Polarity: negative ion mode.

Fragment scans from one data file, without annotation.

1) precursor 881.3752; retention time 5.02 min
    881.3755 = 1.000
    436.2425 = 0.029
    435.2387 = 0.120

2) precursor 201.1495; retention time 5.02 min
    201.1495 = 1.000

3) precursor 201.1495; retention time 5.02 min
    201.1499 = 0.194
    73.0293 = 1.000

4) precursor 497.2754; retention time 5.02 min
    497.2754 = 1.000

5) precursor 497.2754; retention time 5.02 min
    421.2592 = 1.000

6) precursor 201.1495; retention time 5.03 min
    201.1497 = 0.283
    73.0293 = 1.000

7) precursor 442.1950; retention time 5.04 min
    442.1952 = 0.277
    441.1917 = 1.000

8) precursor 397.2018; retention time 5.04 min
    397.2018 = 1.000
    313.1808 = 0.025

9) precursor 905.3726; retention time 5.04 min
    905.3742 = 0.971
    861.3835 = 0.072
    463.1735 = 0.273
    397.2021 = 1.000
    355.1914 = 0.201

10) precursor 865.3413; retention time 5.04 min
    865.3401 = 0.120
    423.1428 = 1.000
    379.1532 = 0.197
    337.1423 = 0.097
    333.1473 = 0.047
    311.1654 = 0.070
    269.1544 = 0.042
    259.1339 = 0.045

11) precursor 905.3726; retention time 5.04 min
    905.3736 = 0.934
    463.1744 = 0.266
    397.2022 = 1.000
    355.1918 = 0.227

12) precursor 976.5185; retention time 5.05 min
    976.5185 = 1.000

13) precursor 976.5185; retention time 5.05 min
    976.5192 = 0.217
    441.1912 = 0.112
    397.2021 = 1.000
    355.1916 = 0.101

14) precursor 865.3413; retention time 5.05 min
    865.3415 = 0.110
    423.1429 = 1.000
    379.1530 = 0.188
    337.1426 = 0.100
    311.1654 = 0.074
    269.1547 = 0.044
    259.1340 = 0.050

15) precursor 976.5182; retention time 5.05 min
    397.2023 = 1.000
    355.1911 = 0.052
    123.0451 = 0.106
    113.0245 = 0.064

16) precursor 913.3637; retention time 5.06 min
    467.2050 = 0.229
    441.1911 = 0.249
    423.1429 = 0.337
    397.2020 = 1.000

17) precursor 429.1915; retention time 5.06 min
    429.1878 = 0.759
    367.1913 = 0.115
    357.2081 = 1.000
    325.1810 = 0.271

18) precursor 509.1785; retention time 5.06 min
    509.1794 = 0.606
    441.1905 = 0.049
    397.2022 = 1.000
    355.1914 = 0.148

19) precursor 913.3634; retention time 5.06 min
    467.2056 = 0.341
    423.1424 = 0.280
    397.2020 = 1.000

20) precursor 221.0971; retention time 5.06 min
    221.0971 = 1.000

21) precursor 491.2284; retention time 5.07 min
    491.2281 = 1.000
    445.2236 = 0.065

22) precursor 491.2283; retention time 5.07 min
    491.2312 = 1.000

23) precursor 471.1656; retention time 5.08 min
    471.1658 = 1.000

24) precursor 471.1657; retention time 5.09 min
    471.1588 = 1.000
    443.1701 = 0.210
    413.1605 = 0.131
    383.1880 = 0.202
    371.1461 = 0.124
    327.1608 = 0.151
    117.0193 = 0.429
    73.0292 = 0.149

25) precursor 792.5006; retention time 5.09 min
    792.5007 = 1.000

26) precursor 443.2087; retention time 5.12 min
    443.2094 = 1.000

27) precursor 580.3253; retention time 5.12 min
    580.3254 = 1.000

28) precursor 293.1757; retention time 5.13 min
    293.1754 = 0.163
    236.1052 = 0.657
    221.1544 = 1.000
    220.1466 = 0.607
    207.1388 = 0.048
    205.1231 = 0.083
    193.1595 = 0.056
    192.1153 = 0.118
    177.0918 = 0.065
    136.0892 = 0.048
    71.0136 = 0.081

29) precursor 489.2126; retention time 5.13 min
    489.2146 = 1.000
    445.2237 = 0.089

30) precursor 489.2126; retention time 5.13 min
    489.2129 = 1.000
